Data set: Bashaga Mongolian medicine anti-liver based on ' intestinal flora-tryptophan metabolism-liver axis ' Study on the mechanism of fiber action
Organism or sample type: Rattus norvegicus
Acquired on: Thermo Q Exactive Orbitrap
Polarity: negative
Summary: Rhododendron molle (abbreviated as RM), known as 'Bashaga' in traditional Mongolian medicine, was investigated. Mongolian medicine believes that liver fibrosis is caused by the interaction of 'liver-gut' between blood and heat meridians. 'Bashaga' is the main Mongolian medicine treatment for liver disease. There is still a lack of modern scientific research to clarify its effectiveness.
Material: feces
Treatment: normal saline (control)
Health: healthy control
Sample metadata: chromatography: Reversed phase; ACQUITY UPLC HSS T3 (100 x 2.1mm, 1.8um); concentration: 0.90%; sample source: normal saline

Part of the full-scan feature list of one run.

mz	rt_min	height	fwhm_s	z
136.0253	11.40	9.9e4	11	-
510.3404	11.40	9.9e4	11	-
169.8330	11.40	9.7e4	6	-
270.7779	11.40	8.8e4	13	-
259.9504	11.40	8.7e4	15	-
623.5004	11.40	8.6e4	9	-
145.9177	11.40	8.2e4	17	-
161.9162	11.40	4.8e4	19	-
134.8522	11.40	4.4e4	28	-
219.8246	11.40	4.1e4	38	-
115.9237	11.43	4.0e5	32	-
146.9208	11.43	3.4e5	21	-
102.9307	11.43	2.9e5	45	-
115.9155	11.43	2.7e5	32	-
133.9224	11.43	2.7e5	40	-
379.1564	11.43	1.7e5	17	-
549.0871	11.43	1.7e5	9	-
374.8796	11.43	1.3e5	36	-
115.8861	11.43	1.3e5	30	-
326.1877	11.43	1.2e5	34	-
493.3507	11.43	1.1e5	9	-
356.0470	11.43	1.1e5	15	-
479.2837	11.43	8.9e4	11	-
128.9273	11.43	8.8e4	19	-
102.9366	11.43	8.7e4	26	-
495.2786	11.43	8.5e4	11	-
228.9043	11.43	8.4e4	13	-
167.8358	11.43	7.3e4	15	-
235.9516	11.43	2.5e4	34	-
153.8675	11.47	2.2e5	45	-
218.8245	11.47	2.2e5	28	-
155.8646	11.47	1.4e5	34	-
497.2941	11.47	1.2e5	17	-
411.0938	11.47	6.4e4	15	-
396.1460	11.50	3.4e5	28	-
371.8612	11.50	2.5e5	55	1
232.8251	11.50	1.8e5	36	-
286.8837	11.50	1.7e5	51	-
481.1237	11.50	1.2e5	28	-
220.8724	11.50	7.0e4	34	-
228.8534	11.50	2.7e4	26	-
456.8392	11.54	2.6e5	55	-
130.9279	11.54	1.0e5	51	-
459.8575	11.54	6.1e4	36	-
238.8353	11.54	5.6e4	19	-
323.8132	11.57	1.3e5	45	-
237.8168	11.57	1.2e5	24	-
408.7910	11.57	1.0e5	21	-
493.7681	11.57	9.8e4	19	-
200.8513	11.57	6.8e4	26	-
578.7457	11.57	5.8e4	15	-
224.8265	11.57	4.7e4	21	-
651.0774	11.57	4.5e4	26	-
199.8640	11.57	4.3e4	32	-
235.8196	11.61	3.0e5	47	-
244.8484	11.61	1.2e5	19	-
614.9522	11.61	8.2e4	30	-
596.9644	11.61	6.3e4	11	-
711.7707	11.61	5.2e4	15	-
486.2861	11.61	4.6e4	30	-
567.7692	11.61	4.6e4	11	-
360.7147	11.61	4.6e4	60	-
467.8437	11.61	4.5e4	15	-
222.8294	11.61	4.3e4	26	-
162.0187	11.61	2.8e4	56	-
593.4777	11.65	1.8e5	11	-
202.8566	11.65	1.8e5	41	-
467.4103	11.65	7.3e4	13	-
479.0812	11.65	6.0e4	13	-
544.8349	11.65	5.9e4	36	-
818.7302	11.65	5.3e4	21	-
214.8589	11.65	2.7e4	17	-
676.4394	11.65	2.7e4	15	-
253.7937	11.68	2.0e5	24	-
255.7908	11.68	1.1e5	26	-
495.3148	11.68	8.1e4	15	-
573.4521	11.68	6.8e4	34	-
295.9227	11.68	4.4e4	19	-
519.2417	11.72	2.1e5	19	-
626.7936	11.72	1.1e5	34	-
397.8134	11.72	1.0e5	21	-
604.2173	11.72	6.6e4	9	-
485.8342	11.72	4.6e4	21	-
202.8623	11.72	2.3e4	21	-
485.2825	11.75	1.8e5	19	-
541.8166	11.75	1.4e5	38	-
482.7911	11.75	7.2e4	21	-
603.4621	11.75	6.5e4	13	-
315.8783	11.75	6.2e4	11	-
652.7457	11.75	6.2e4	9	-
824.7432	11.75	5.9e4	15	-
479.3203	11.75	5.5e4	32	-
495.2788	11.75	4.7e4	13	-
100.9596	11.79	8.9e4	26	-
183.9159	11.79	6.5e4	17	-
410.1619	11.79	5.2e4	30	-
521.2573	11.79	4.8e4	9	-
629.8123	11.79	4.8e4	30	-
366.9398	11.82	2.8e5	21	-
115.9160	11.82	1.5e5	21	-
368.9370	11.82	1.1e5	17	-
180.8413	11.82	9.1e4	26	-
560.9212	11.82	8.9e4	21	-
187.9409	11.82	3.2e4	13	-
231.9048	11.82	2.4e4	17	-
226.8299	11.86	3.6e5	60	-
558.9245	11.86	2.4e5	17	-
264.9447	11.86	9.9e4	19	-
195.9054	11.86	6.5e4	19	-
204.9314	11.86	5.8e4	8	-
199.9110	11.86	3.0e4	13	-
493.2996	11.86	2.7e4	36	-
146.9588	11.90	9.3e4	62	-
527.3046	11.90	7.2e4	11	-
261.8389	11.90	5.0e4	30	-
622.8504	11.90	3.9e4	21	-
147.0128	11.90	2.2e4	66	-
235.8957	11.90	2.1e4	17	-
525.3254	11.93	2.4e5	11	-
243.9118	11.93	1.6e5	23	-
365.9026	11.93	1.5e5	85	-
223.8720	11.93	1.2e5	26	-
502.8505	11.93	1.1e5	49	-
587.8275	11.93	1.0e5	66	-
245.0025	11.93	8.8e4	53	-
176.8425	11.93	7.5e4	8	-
200.9540	11.93	7.5e4	11	-
173.9253	11.93	6.8e4	19	-
224.8033	11.93	5.8e4	15	-
200.8856	11.93	4.8e4	17	-
252.9275	11.93	4.5e4	11	-
215.9933	11.93	2.4e4	19	-
171.0192	11.93	2.3e4	19	-
197.9057	11.96	3.7e5	51	-
137.0094	11.96	2.4e5	38	-
221.8740	11.96	2.0e5	19	-
186.9050	11.96	2.0e5	49	-
250.8916	11.96	2.0e5	62	-
159.8859	11.96	1.6e5	23	-
163.9110	11.96	1.6e5	26	-
132.8667	11.96	1.4e5	15	-
245.8816	11.96	8.4e4	47	-
163.9168	11.96	7.4e4	15	-
566.2767	11.96	6.6e4	17	-
587.2135	11.96	6.5e4	13	1
356.9565	11.96	5.8e4	26	-
240.9018	11.96	5.7e4	15	-
163.9074	11.96	5.0e4	11	-
890.8562	11.96	3.0e4	11	-
346.9306	11.96	3.0e4	15	-
236.9355	11.96	2.8e4	13	-
232.9402	11.96	2.5e4	30	-
247.8988	12.00	2.3e5	51	-
417.8728	12.00	7.6e4	30	-
243.7984	12.00	6.7e4	34	-
441.9344	12.00	6.1e4	15	-
153.0044	12.00	6.0e4	15	-
351.9624	12.00	5.9e4	38	-
214.9284	12.00	4.8e4	19	-
279.0096	12.00	3.0e4	41	-
233.9475	12.00	2.7e4	66	-
102.1238	12.00	1.5e4	13	-
353.2005	12.04	1.2e5	11	-
505.2633	12.04	1.2e5	9	-
230.8808	12.04	6.3e4	30	-
207.9141	12.04	5.2e4	47	-
134.8956	12.07	1.0e5	15	-
450.8804	12.07	8.3e4	41	-
511.2729	12.07	8.3e4	11	-
244.0005	12.07	5.7e4	28	-
654.4578	12.07	5.5e4	13	-
166.0217	12.07	2.4e4	32	-
225.1494	12.07	1.7e4	15	-
517.2261	12.11	1.6e5	11	1
980.6150	12.11	9.7e4	15	1
566.1015	12.11	5.2e4	6	-
521.9162	12.11	4.3e4	19	-
211.0255	12.11	4.2e4	19	-
268.7790	12.11	2.9e4	23	-
173.9647	12.14	8.2e4	60	-
343.9210	12.14	4.5e4	38	-
167.9309	12.14	4.5e4	19	-
167.0353	12.14	4.3e4	36	-
158.0350	12.14	4.2e4	13	-
136.9688	12.14	1.6e4	17	-
109.9983	12.18	6.8e4	17	-
535.8574	12.18	6.6e4	30	-
963.6247	12.18	5.2e4	11	-
131.0353	12.18	5.0e4	15	-
176.0457	12.18	3.9e4	23	-
147.9619	12.21	1.2e5	55	-
996.7405	12.21	1.0e5	19	-
573.8581	12.21	8.2e4	11	-
672.8051	12.21	7.7e4	32	-
362.7146	12.21	5.8e4	38	-
507.3143	12.21	5.0e4	17	-
183.0304	12.21	4.7e4	23	-
149.9861	12.21	3.4e4	24	-
390.9039	12.25	9.0e4	34	-
305.9262	12.25	7.0e4	19	-
180.8896	12.25	4.3e4	13	-
258.9430	12.25	2.7e4	24	-
450.9310	12.25	2.0e4	13	-
220.9481	12.29	3.3e5	49	-
911.7638	12.29	2.1e5	60	-
218.9056	12.29	2.0e5	38	-
141.0196	12.29	1.6e5	30	-
203.0205	12.29	1.2e5	45	-
187.0254	12.29	1.2e5	26	-
188.9032	12.29	1.2e5	41	-
475.8814	12.29	9.6e4	34	-
645.8365	12.29	9.6e4	15	-
511.3097	12.29	9.4e4	17	-
150.9905	12.29	8.6e4	28	-
175.0253	12.29	7.6e4	17	-
757.7817	12.29	6.4e4	21	-
236.9791	12.29	5.7e4	19	-
194.0101	12.29	5.5e4	13	-
124.9538	12.29	5.0e4	17	-
172.0144	12.29	3.1e4	17	-
705.8124	12.29	2.2e4	15	-
126.9039	12.32	5.0e5	75	-
161.0095	12.32	4.5e5	47	-
226.9088	12.32	3.9e5	19	-
826.7861	12.32	3.5e5	51	-
235.8435	12.32	2.3e5	28	-
169.0146	12.32	2.2e5	43	-
142.9229	12.32	2.1e5	28	-
196.0257	12.32	1.8e5	30	-
184.9140	12.32	1.8e5	9	-
228.9042	12.32	1.7e5	11	-
193.0863	12.32	1.7e5	9	-
328.0522	12.32	1.6e5	9	-
241.8988	12.32	1.5e5	36	-
356.0472	12.32	1.5e5	9	-
107.9549	12.32	1.3e5	30	-
132.0191	12.32	1.3e5	41	-
605.4788	12.32	1.3e5	28	1
218.8760	12.32	1.1e5	9	-
129.0124	12.32	1.0e5	9	-
146.0349	12.32	8.6e4	23	-
146.9601	12.32	8.3e4	32	-
232.8806	12.32	7.7e4	13	-
152.9204	12.32	7.7e4	19	-
149.0093	12.32	7.4e4	6	-
237.8392	12.32	7.1e4	9	-
762.5366	12.32	6.8e4	11	-
165.9157	12.32	6.8e4	9	-
668.4740	12.32	6.8e4	21	-
202.9284	12.32	6.8e4	6	-
593.4782	12.32	6.4e4	28	-
488.8806	12.32	6.4e4	34	-
114.0085	12.32	6.4e4	13	-
171.9095	12.32	6.2e4	9	-
133.9985	12.32	6.2e4	11	-
894.7725	12.32	5.3e4	60	-
209.0661	12.32	3.8e4	23	-
119.0238	12.32	3.4e4	51	-
212.0208	12.32	3.3e4	9	-
204.9312	12.32	3.2e4	17	-
148.0142	12.32	2.9e4	26	-
120.0189	12.32	2.7e4	21	-
171.0190	12.32	2.3e4	13	-
145.0501	12.32	2.2e4	21	-
234.9720	12.32	2.2e4	13	-
104.0241	12.32	2.2e4	19	-
179.0355	12.32	1.9e4	17	-
326.8344	12.36	2.2e5	32	-
199.0255	12.36	1.3e5	19	-
121.9983	12.36	1.3e5	40	-
121.0031	12.36	1.1e5	26	-
116.0241	12.36	1.1e5	47	-
144.0193	12.36	1.1e5	32	-
538.3725	12.36	1.0e5	13	-
253.1445	12.36	1.0e5	11	-
139.9282	12.36	9.6e4	30	-
140.0243	12.36	8.0e4	30	-
197.0098	12.36	6.8e4	19	-
521.3823	12.36	5.7e4	13	-
151.0139	12.36	3.4e4	13	-
283.9419	12.36	3.0e4	13	-
520.8829	12.36	2.2e4	15	-
106.0034	12.39	2.7e5	43	-
421.2266	12.39	1.8e5	13	-
519.2419	12.39	9.2e4	11	-
171.0303	12.39	7.5e4	17	-
109.0031	12.39	7.4e4	17	-
560.8590	12.39	7.3e4	60	-
115.9536	12.39	7.1e4	30	-
397.2265	12.39	7.0e4	11	-
130.0398	12.39	5.5e4	9	-
244.0019	12.39	4.9e4	30	-
164.0092	12.39	4.6e4	23	-
350.9284	12.39	2.8e4	26	-
554.8635	12.43	2.0e5	51	-
724.8179	12.43	9.7e4	38	-
553.3204	12.43	8.5e4	13	-
107.0237	12.43	7.1e4	28	-
143.9211	12.43	6.8e4	13	-
487.8739	12.43	2.9e4	23	-
231.9049	12.43	2.6e4	19	-
383.1897	12.46	4.9e5	9	-
741.8088	12.46	4.4e5	66	-
249.8917	12.46	3.7e5	62	-
469.8861	12.46	2.9e5	64	-
243.8889	12.46	2.1e5	11	-
639.8408	12.46	1.5e5	62	-
199.9011	12.46	1.4e5	53	-
198.9036	12.46	1.3e5	49	-
378.1567	12.46	9.6e4	11	-
236.8516	12.46	8.2e4	13	-
403.9031	12.46	7.5e4	49	-
163.9169	12.46	6.4e4	19	-
117.0195	12.46	5.8e4	13	-
402.8952	12.46	5.0e4	43	-
243.7959	12.46	3.8e4	21	-
162.0129	12.46	2.6e4	26	-
165.9341	12.50	4.5e5	38	-
159.9182	12.50	2.7e5	36	-
249.9195	12.50	1.6e5	32	-
505.2996	12.50	1.2e5	21	1
631.5259	12.50	9.4e4	13	-
118.0034	12.50	7.8e4	41	-
157.9000	12.50	6.5e4	19	-
180.9885	12.50	5.6e4	21	-
109.9326	12.50	2.6e4	36	-
161.9391	12.53	6.5e4	11	-
243.9949	12.53	5.2e4	26	-
264.9446	12.53	4.9e4	23	-
115.9265	12.53	4.6e4	26	-
162.9097	12.53	3.0e4	13	-
145.9177	12.57	7.5e4	36	-
356.9564	12.60	2.6e4	26	-
552.8982	12.64	1.1e5	62	-
720.2364	12.64	8.9e4	26	-
467.4104	12.64	7.3e4	6	-
312.8841	12.64	5.9e4	17	-
824.7438	12.68	1.3e5	15	-
328.8301	12.68	9.8e4	9	-
569.8113	12.71	4.8e5	32	1
654.7889	12.71	3.4e5	30	-
635.2593	12.71	1.2e5	23	-
909.7196	12.71	1.0e5	19	-
626.7939	12.71	9.6e4	15	-
467.2991	12.71	7.0e4	11	-
994.6974	12.71	2.6e4	17	-
235.8196	12.75	3.7e5	21	-
550.2820	12.75	2.7e5	19	1
218.8244	12.75	2.4e5	15	-
261.8388	12.75	2.1e5	13	-
739.7667	12.75	1.9e5	24	-
511.2732	12.75	1.6e5	13	-
237.8169	12.75	1.5e5	17	-
150.8886	12.75	9.9e4	11	-
177.9077	12.75	9.8e4	11	-
200.9540	12.75	8.8e4	11	-
493.7682	12.75	8.4e4	21	-
220.8218	12.75	8.3e4	9	-
822.7003	12.75	7.6e4	13	-
718.1933	12.75	5.2e4	13	-
890.1905	12.75	4.7e4	19	-
183.8555	12.75	3.1e4	13	-
244.9851	12.75	2.3e4	15	-
115.9152	12.78	2.9e5	36	-
805.2139	12.78	6.4e4	13	-
558.9246	12.78	3.1e4	19	-
200.8854	12.82	1.9e5	17	-
253.7936	12.82	1.5e5	11	-
299.7764	12.82	9.5e4	9	-
636.2618	12.82	2.9e4	21	-
255.7908	12.85	1.1e5	11	-
144.9164	12.85	9.9e4	26	-
218.9007	12.85	5.6e4	23	-
